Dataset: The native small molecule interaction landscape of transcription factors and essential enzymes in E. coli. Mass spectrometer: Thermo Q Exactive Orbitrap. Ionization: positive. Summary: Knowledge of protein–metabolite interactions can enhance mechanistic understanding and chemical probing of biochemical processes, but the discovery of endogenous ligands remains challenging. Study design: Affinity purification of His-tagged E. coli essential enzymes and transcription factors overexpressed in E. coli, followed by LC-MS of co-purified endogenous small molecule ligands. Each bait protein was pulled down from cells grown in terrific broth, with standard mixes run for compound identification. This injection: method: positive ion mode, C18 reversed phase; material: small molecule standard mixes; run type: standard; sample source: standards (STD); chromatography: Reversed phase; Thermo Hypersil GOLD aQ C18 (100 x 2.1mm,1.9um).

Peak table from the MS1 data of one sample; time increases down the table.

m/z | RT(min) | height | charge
278.248 | 4.64 | 3.4e4 | -
163.075 | 4.65 | 2.3e5 | -
240.232 | 4.65 | 1.8e5 | -
275.212 | 4.65 | 1.6e5 | -
226.951 | 4.65 | 1.6e5 | -
485.301 | 4.65 | 1.4e5 | -
214.253 | 4.65 | 1.4e5 | -
470.265 | 4.65 | 1.3e5 | -
381.079 | 4.65 | 1.1e5 | -
219.138 | 4.65 | 1.1e5 | -
311.127 | 4.65 | 9.1e4 | -
177.091 | 4.65 | 7.8e4 | -
175.075 | 4.65 | 7.7e4 | -
309.148 | 4.65 | 6.4e4 | -
342.147 | 4.65 | 6.1e4 | -
300.196 | 4.65 | 5.6e4 | -
301.285 | 4.65 | 5.2e4 | -
363.252 | 4.65 | 4.0e4 | -
351.177 | 4.65 | 3.7e4 | -
257.211 | 4.65 | 3.4e4 | -
305.211 | 4.65 | 3.0e4 | -
237.127 | 4.67 | 2.5e5 | -
343.295 | 4.67 | 1.6e5 | -
366.206 | 4.67 | 1.5e5 | -
455.384 | 4.67 | 1.2e5 | -
499.316 | 4.67 | 9.5e4 | -
167.034 | 4.67 | 7.3e4 | -
316.132 | 4.67 | 6.5e4 | -
225.185 | 4.67 | 5.9e4 | -
163.148 | 4.67 | 5.7e4 | -
173.132 | 4.67 | 5.0e4 | -
273.206 | 4.67 | 5.0e4 | -
470.289 | 4.67 | 4.9e4 | -
660.308 | 4.67 | 4.0e4 | -
361.200 | 4.67 | 4.0e4 | -
283.226 | 4.67 | 4.0e4 | -
366.112 | 4.67 | 3.7e4 | -
235.133 | 4.69 | 2.2e5 | -
295.122 | 4.69 | 1.4e5 | -
325.110 | 4.69 | 9.4e4 | -
371.098 | 4.69 | 9.2e4 | -
283.054 | 4.69 | 6.4e4 | -
320.108 | 4.69 | 4.4e4 | -
414.227 | 4.70 | 1.3e5 | -
366.262 | 4.70 | 7.2e4 | -
372.232 | 4.70 | 5.4e4 | -
326.269 | 4.70 | 4.5e4 | -
245.100 | 4.70 | 3.2e4 | -
305.084 | 4.72 | 2.2e5 | -
360.217 | 4.72 | 2.0e5 | 1
365.136 | 4.72 | 5.2e4 | -
204.175 | 4.72 | 3.4e4 | -
453.248 | 4.72 | 2.1e4 | -
282.149 | 4.74 | 2.0e5 | -
288.254 | 4.74 | 1.3e5 | -
177.088 | 4.74 | 1.3e5 | -
251.201 | 4.74 | 7.8e4 | -
365.232 | 4.74 | 7.7e4 | -
354.206 | 4.74 | 7.5e4 | -
227.141 | 4.74 | 7.2e4 | -
347.212 | 4.74 | 5.4e4 | -
284.165 | 4.74 | 4.3e4 | -
310.236 | 4.74 | 3.3e4 | -
183.063 | 4.74 | 2.6e4 | -
205.159 | 4.74 | 2.1e4 | -
173.096 | 4.76 | 1.3e5 | -
233.133 | 4.76 | 1.2e5 | -
461.256 | 4.76 | 1.2e5 | -
273.125 | 4.76 | 1.1e5 | -
306.185 | 4.76 | 1.0e5 | -
251.143 | 4.76 | 8.5e4 | -
317.211 | 4.76 | 4.5e4 | -
287.164 | 4.76 | 3.9e4 | -
289.154 | 4.76 | 3.3e4 | -
218.869 | 4.76 | 2.7e4 | -
387.215 | 4.76 | 2.4e4 | -
269.248 | 4.77 | 1.8e5 | 1
348.180 | 4.77 | 1.3e5 | -
349.182 | 4.77 | 7.5e4 | -
291.230 | 4.77 | 6.2e4 | -
359.220 | 4.77 | 3.1e4 | -
353.232 | 4.77 | 2.3e4 | -
161.133 | 4.77 | 2.0e4 | -
311.148 | 4.77 | 1.8e4 | -
233.118 | 4.79 | 1.6e5 | -
228.269 | 4.79 | 8.7e4 | -
267.172 | 4.79 | 8.4e4 | -
223.097 | 4.79 | 7.8e4 | -
289.180 | 4.79 | 7.4e4 | -
431.156 | 4.79 | 5.2e4 | -
402.207 | 4.79 | 4.6e4 | -
375.216 | 4.79 | 3.5e4 | -
357.147 | 4.79 | 2.9e4 | -
268.170 | 4.81 | 1.0e5 | -
221.154 | 4.81 | 9.4e4 | -
310.202 | 4.81 | 7.1e4 | -
335.166 | 4.81 | 5.1e4 | -
261.222 | 4.81 | 3.7e4 | -
417.140 | 4.81 | 3.6e4 | -
397.222 | 4.81 | 2.3e4 | -
219.102 | 4.81 | 1.9e4 | -
304.300 | 4.83 | 2.2e5 | 1
335.126 | 4.83 | 1.6e5 | 1
313.144 | 4.83 | 1.3e5 | -
425.827 | 4.83 | 1.8e4 | -
191.086 | 4.85 | 1.8e5 | -
150.027 | 4.85 | 1.5e5 | -
223.112 | 4.85 | 1.5e5 | -
383.162 | 4.85 | 1.2e5 | -
181.050 | 4.85 | 1.1e5 | -
325.159 | 4.85 | 6.1e4 | -
406.109 | 4.85 | 5.1e4 | -
479.263 | 4.85 | 4.9e4 | -
420.088 | 4.85 | 4.2e4 | -
178.964 | 4.85 | 2.6e4 | -
180.984 | 4.85 | 2.6e4 | -
185.118 | 4.85 | 2.5e4 | -
289.216 | 4.85 | 2.1e4 | -
283.210 | 4.85 | 2.1e4 | -
243.196 | 4.85 | 1.8e4 | -
163.039 | 4.86 | 2.0e5 | -
315.196 | 4.86 | 1.4e5 | -
310.217 | 4.86 | 9.1e4 | -
383.205 | 4.86 | 8.1e4 | -
430.200 | 4.86 | 7.3e4 | -
324.217 | 4.86 | 5.2e4 | -
239.095 | 4.86 | 5.2e4 | -
363.112 | 4.86 | 4.3e4 | -
361.223 | 4.86 | 4.3e4 | -
336.252 | 4.86 | 3.2e4 | -
396.219 | 4.86 | 3.0e4 | -
323.241 | 4.86 | 3.0e4 | -
185.082 | 4.86 | 1.8e4 | -
352.283 | 4.86 | 1.8e4 | -
293.209 | 4.88 | 2.4e5 | 1
271.227 | 4.88 | 2.2e5 | 1
285.243 | 4.88 | 2.1e5 | 1
296.259 | 4.88 | 2.0e5 | -
298.217 | 4.88 | 1.5e5 | 1
233.154 | 4.88 | 1.5e5 | -
318.241 | 4.88 | 5.7e4 | -
301.238 | 4.88 | 4.4e4 | -
217.195 | 4.88 | 2.8e4 | -
226.952 | 4.90 | 1.7e5 | -
452.244 | 4.90 | 5.4e4 | -
320.257 | 4.90 | 3.7e4 | -
248.165 | 4.90 | 3.0e4 | -
319.245 | 4.90 | 2.1e4 | -
261.149 | 4.90 | 2.1e4 | -
280.264 | 4.92 | 2.2e5 | 1
219.175 | 4.92 | 1.3e5 | 1
372.275 | 4.92 | 1.0e5 | 1
394.257 | 4.92 | 6.9e4 | 1
273.185 | 4.92 | 5.7e4 | -
177.164 | 4.92 | 3.8e4 | -
374.212 | 4.92 | 3.3e4 | -
326.270 | 4.92 | 2.9e4 | -
357.206 | 4.92 | 2.9e4 | -
297.047 | 4.92 | 2.6e4 | -
189.164 | 4.92 | 1.9e4 | -
264.241 | 4.92 | 1.7e4 | -
299.062 | 4.94 | 2.6e5 | -
297.083 | 4.94 | 2.0e5 | -
399.252 | 4.94 | 9.2e4 | -
395.241 | 4.94 | 9.1e4 | -
411.095 | 4.94 | 7.6e4 | -
267.232 | 4.94 | 6.0e4 | -
300.061 | 4.94 | 4.9e4 | -
299.163 | 4.94 | 4.7e4 | -
355.249 | 4.94 | 4.7e4 | -
313.078 | 4.94 | 4.2e4 | -
301.059 | 4.94 | 3.6e4 | -
249.222 | 4.94 | 3.4e4 | -
298.082 | 4.94 | 3.3e4 | -
373.259 | 4.94 | 3.1e4 | -
241.038 | 4.94 | 2.9e4 | -
227.023 | 4.94 | 2.8e4 | -
181.071 | 4.94 | 2.7e4 | -
356.070 | 4.94 | 2.4e4 | -
239.059 | 4.94 | 2.4e4 | -
257.194 | 4.94 | 2.2e4 | -
224.063 | 4.94 | 1.9e4 | -
241.199 | 4.94 | 1.7e4 | -
303.068 | 4.96 | 1.1e5 | -
355.267 | 4.96 | 8.2e4 | -
337.256 | 4.96 | 6.8e4 | -
386.233 | 4.96 | 5.8e4 | -
185.133 | 4.96 | 4.0e4 | -
177.993 | 4.96 | 2.8e4 | -
223.112 | 4.98 | 1.2e5 | -
368.223 | 4.98 | 9.5e4 | -
378.207 | 4.98 | 9.0e4 | 1
383.162 | 4.98 | 7.2e4 | -
225.092 | 4.98 | 1.7e4 | -
231.036 | 4.98 | 1.7e4 | -
191.143 | 4.99 | 2.6e5 | -
206.167 | 4.99 | 1.8e5 | -
287.237 | 4.99 | 3.3e4 | -
300.290 | 4.99 | 2.8e4 | -
380.223 | 5.01 | 4.5e4 | -
